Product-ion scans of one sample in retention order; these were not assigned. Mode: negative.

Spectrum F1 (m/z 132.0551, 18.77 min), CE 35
65.0130 (44), 67.0285 (16), 71.0121 (20), 91.0287 (40), 106.0395 (72), 106.0469 (20), 112.9857 (17), 115.9192 (100)

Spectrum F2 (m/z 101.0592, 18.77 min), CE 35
56.9877 (1), 56.9944 (7), 59.0214 (1), 60.9917 (2), 101.0592 (100)

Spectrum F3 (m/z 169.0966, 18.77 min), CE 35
71.0123 (8), 125.0958 (9), 169.0967 (100)

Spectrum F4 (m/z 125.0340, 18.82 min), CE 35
65.9969 (23), 67.0287 (42), 81.0442 (16), 83.0481 (13), 97.0392 (14), 125.0340 (100)

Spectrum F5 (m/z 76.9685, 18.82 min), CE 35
58.9704 (3), 59.9659 (1), 59.9837 (1), 76.9685 (100)

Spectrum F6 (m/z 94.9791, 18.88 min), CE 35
58.9704 (3), 76.9685 (100), 94.9792 (49)

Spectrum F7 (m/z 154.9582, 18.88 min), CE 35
76.9686 (1), 136.9371 (1), 136.9471 (2), 136.9905 (1), 154.9581 (100)

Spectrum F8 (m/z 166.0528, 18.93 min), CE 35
79.9557 (37), 80.9636 (2), 166.0527 (100)

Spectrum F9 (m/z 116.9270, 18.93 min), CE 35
73.0279 (3), 90.0084 (1), 99.9242 (22), 116.9269 (100)

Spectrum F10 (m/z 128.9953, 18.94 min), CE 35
58.9924 (65), 68.9943 (53), 85.0280 (6), 120.9211 (3), 128.9953 (100)

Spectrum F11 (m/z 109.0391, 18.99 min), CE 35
54.8150 (14), 68.0126 (100), 98.4118 (17), 98.9009 (17), 106.2374 (20)

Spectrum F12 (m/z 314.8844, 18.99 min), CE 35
75.0698 (2), 274.8916 (13), 296.8740 (88), 314.8840 (100)

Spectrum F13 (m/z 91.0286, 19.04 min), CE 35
64.0176 (4), 74.9892 (61), 75.9607 (10), 91.0286 (100)

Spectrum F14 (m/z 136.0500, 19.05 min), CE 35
67.0287 (4), 81.0442 (5), 95.0237 (5), 96.0314 (9), 106.0394 (8), 108.0437 (5), 109.0388 (11), 109.9404 (100), 118.0396 (5), 136.0498 (38)

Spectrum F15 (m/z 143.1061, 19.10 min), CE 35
99.0435 (9), 143.1062 (100)

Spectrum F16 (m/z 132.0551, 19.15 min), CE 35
65.0131 (27), 91.0286 (33), 92.0238 (15), 106.0397 (43), 115.0020 (40), 115.9192 (100)

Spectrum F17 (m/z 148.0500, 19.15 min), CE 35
65.9971 (42), 66.8861 (26), 78.0178 (33), 106.0396 (100), 121.0273 (34)

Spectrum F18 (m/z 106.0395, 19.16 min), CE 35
59.9734 (1), 64.0178 (10), 65.0130 (13), 74.9483 (1), 79.0285 (2), 88.1046 (1), 106.0394 (100)

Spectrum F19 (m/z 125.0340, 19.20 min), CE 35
65.9969 (27), 67.0286 (30), 68.0122 (11), 94.8816 (10), 97.0384 (11), 106.0038 (12), 109.9802 (13), 125.0339 (100)

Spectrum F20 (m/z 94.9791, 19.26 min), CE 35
58.9704 (3), 76.9685 (100), 94.9791 (52)

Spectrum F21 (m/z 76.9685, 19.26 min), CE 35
58.9704 (2), 59.9838 (1), 76.9685 (100)

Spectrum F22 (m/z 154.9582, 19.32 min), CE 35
76.9688 (1), 136.9478 (1), 154.9581 (100)

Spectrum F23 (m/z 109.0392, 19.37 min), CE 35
59.9242 (19), 68.0126 (100), 70.8822 (20), 83.0123 (22)

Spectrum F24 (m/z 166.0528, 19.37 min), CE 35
79.9558 (37), 80.9636 (3), 166.0528 (100)

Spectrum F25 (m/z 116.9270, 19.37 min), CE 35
60.9916 (1), 73.0279 (4), 90.0083 (2), 99.9243 (22), 116.9269 (100)

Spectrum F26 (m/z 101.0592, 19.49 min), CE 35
56.9943 (7), 60.9917 (3), 73.0388 (1), 87.8887 (1), 101.0592 (100)

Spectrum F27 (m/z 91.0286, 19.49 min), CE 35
52.9973 (2), 55.0482 (2), 56.0305 (1), 64.0177 (4), 74.9893 (58), 75.9607 (8), 91.0286 (100)

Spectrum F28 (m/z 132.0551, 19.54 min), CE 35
64.0179 (21), 65.0130 (52), 68.0324 (22), 71.0124 (26), 91.0287 (52), 105.0446 (22), 106.0395 (87), 115.9191 (100), 117.0110 (22)

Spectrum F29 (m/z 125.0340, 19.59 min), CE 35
60.8868 (10), 65.9970 (22), 67.0287 (37), 68.0129 (14), 125.0341 (100)

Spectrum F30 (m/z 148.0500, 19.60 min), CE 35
51.8129 (35), 52.3812 (34), 53.4867 (37), 58.2134 (42), 81.0439 (57), 100.1690 (39), 106.0398 (100), 122.0350 (72), 126.7542 (41)

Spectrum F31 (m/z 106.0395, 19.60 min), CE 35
64.0177 (10), 65.0130 (13), 79.0289 (1), 98.9137 (1), 106.0395 (100)

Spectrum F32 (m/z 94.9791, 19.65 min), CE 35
58.9704 (3), 76.9685 (100), 94.9792 (51)

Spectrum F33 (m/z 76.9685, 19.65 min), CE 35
58.9704 (3), 59.9658 (1), 59.9838 (1), 76.9685 (100)

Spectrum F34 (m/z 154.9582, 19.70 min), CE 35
76.9686 (1), 83.9093 (1), 136.9476 (2), 154.9581 (100)

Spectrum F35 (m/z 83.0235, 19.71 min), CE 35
65.0129 (3), 83.0235 (100)

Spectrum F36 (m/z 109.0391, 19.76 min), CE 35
50.7822 (12), 50.8590 (10), 55.3055 (12), 56.2564 (11), 59.3286 (11), 61.7831 (12), 68.0126 (100), 69.3706 (13), 84.4827 (13), 96.4739 (12)

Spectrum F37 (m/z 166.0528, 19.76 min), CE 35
79.9558 (36), 80.9636 (3), 166.0528 (100)

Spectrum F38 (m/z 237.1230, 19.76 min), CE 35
51.9778 (2), 71.0445 (2), 92.9794 (2), 193.1327 (12), 215.0032 (2), 224.9098 (2), 237.1234 (100)

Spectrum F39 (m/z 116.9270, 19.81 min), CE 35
60.9916 (1), 72.9683 (1), 73.0279 (4), 90.0083 (2), 99.9242 (22), 116.9269 (100)

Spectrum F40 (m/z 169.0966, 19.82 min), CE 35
71.0123 (9), 89.0895 (4), 125.0956 (8), 169.0968 (100)

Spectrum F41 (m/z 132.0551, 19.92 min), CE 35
60.9572 (18), 65.0129 (50), 91.0287 (100), 92.0317 (35), 105.0437 (31), 106.0395 (84), 115.0019 (52), 115.9189 (79)

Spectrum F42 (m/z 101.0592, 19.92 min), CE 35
56.9943 (8), 58.0282 (1), 60.9916 (4), 88.0581 (1), 101.0593 (100)

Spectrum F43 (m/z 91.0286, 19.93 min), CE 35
64.0177 (6), 65.0132 (3), 74.9893 (63), 75.9608 (10), 77.1056 (2), 91.0286 (100)

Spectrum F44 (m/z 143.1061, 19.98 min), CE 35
99.0438 (11), 99.0795 (5), 101.0706 (7), 104.0887 (4), 116.0239 (7), 120.8344 (4), 143.1062 (100)

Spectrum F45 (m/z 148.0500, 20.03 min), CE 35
65.0131 (30), 106.0394 (100), 122.0238 (29), 122.0338 (49)

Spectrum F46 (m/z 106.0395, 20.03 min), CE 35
64.0178 (7), 65.0130 (14), 65.9965 (1), 69.9210 (1), 79.0286 (1), 82.9054 (1), 93.0042 (1), 106.0395 (100)

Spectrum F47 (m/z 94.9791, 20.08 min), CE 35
58.9704 (3), 76.9685 (100), 94.9792 (50)

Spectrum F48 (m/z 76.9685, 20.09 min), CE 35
58.9704 (3), 59.9657 (1), 59.9837 (1), 76.9685 (100)

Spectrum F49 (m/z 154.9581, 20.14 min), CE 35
76.9683 (1), 136.9475 (2), 154.9581 (100)

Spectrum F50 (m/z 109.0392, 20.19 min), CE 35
51.7276 (10), 57.1043 (10), 59.3847 (10), 68.0127 (100), 69.7132 (11), 71.1292 (10), 93.7507 (11), 96.5380 (12), 106.0789 (12)

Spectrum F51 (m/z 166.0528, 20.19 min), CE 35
79.9558 (37), 80.9637 (3), 166.0528 (100)

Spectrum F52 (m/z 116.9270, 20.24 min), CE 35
60.9916 (1), 73.0280 (4), 90.0082 (3), 99.0072 (1), 99.9242 (21), 116.9270 (100)

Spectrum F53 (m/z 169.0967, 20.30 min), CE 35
56.9634 (3), 63.0192 (3), 71.0124 (7), 76.1011 (3), 103.1140 (4), 106.1215 (3), 125.0954 (11), 137.0734 (4), 142.0391 (4), 169.0970 (100)

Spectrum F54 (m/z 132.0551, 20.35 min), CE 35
65.0131 (51), 67.0285 (46), 71.0121 (30), 82.0397 (26), 91.0286 (100), 92.0241 (30), 92.0315 (29), 106.0396 (81), 115.0024 (55), 115.9190 (48)

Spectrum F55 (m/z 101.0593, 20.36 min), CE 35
56.9942 (5), 60.9916 (4), 77.9256 (1), 101.0592 (100)

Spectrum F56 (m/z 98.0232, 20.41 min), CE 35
60.3081 (2), 75.1513 (1), 78.1044 (1), 98.0232 (100)

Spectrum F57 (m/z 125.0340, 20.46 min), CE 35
65.9970 (18), 67.0287 (30), 68.0126 (9), 70.9281 (8), 79.9557 (12), 95.0234 (11), 97.0277 (9), 98.0231 (16), 125.0342 (100)

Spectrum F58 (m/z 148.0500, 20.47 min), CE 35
65.0129 (30), 65.9969 (58), 106.0394 (100), 107.0235 (28), 122.0346 (63)

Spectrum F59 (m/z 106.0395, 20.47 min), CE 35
64.0177 (9), 65.0130 (14), 79.0286 (1), 106.0394 (100)

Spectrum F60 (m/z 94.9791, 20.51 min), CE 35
58.9704 (3), 76.9685 (100), 94.9791 (48)

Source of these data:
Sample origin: Mus musculus
Mass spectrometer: Thermo Q Exactive Orbitrap
Study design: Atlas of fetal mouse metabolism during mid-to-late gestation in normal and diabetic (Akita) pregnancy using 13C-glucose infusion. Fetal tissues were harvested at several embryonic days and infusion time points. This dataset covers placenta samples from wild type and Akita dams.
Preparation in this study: Tissue homogenized in cold 80% methanol, dried, reconstituted in 50% acetonitrile; HILIC (ZIC-pHILIC) on Vanquish UHPLC with Q Exactive, polarity switching, 13C-glucose tracing.
This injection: method: HILIC, polarity switching, 13C-glucose tracing; material: placenta; genotype: wild type; chromatography: HILIC; SeQuant ZIC-HILIC (150 x 2.1mm,5um)
Study: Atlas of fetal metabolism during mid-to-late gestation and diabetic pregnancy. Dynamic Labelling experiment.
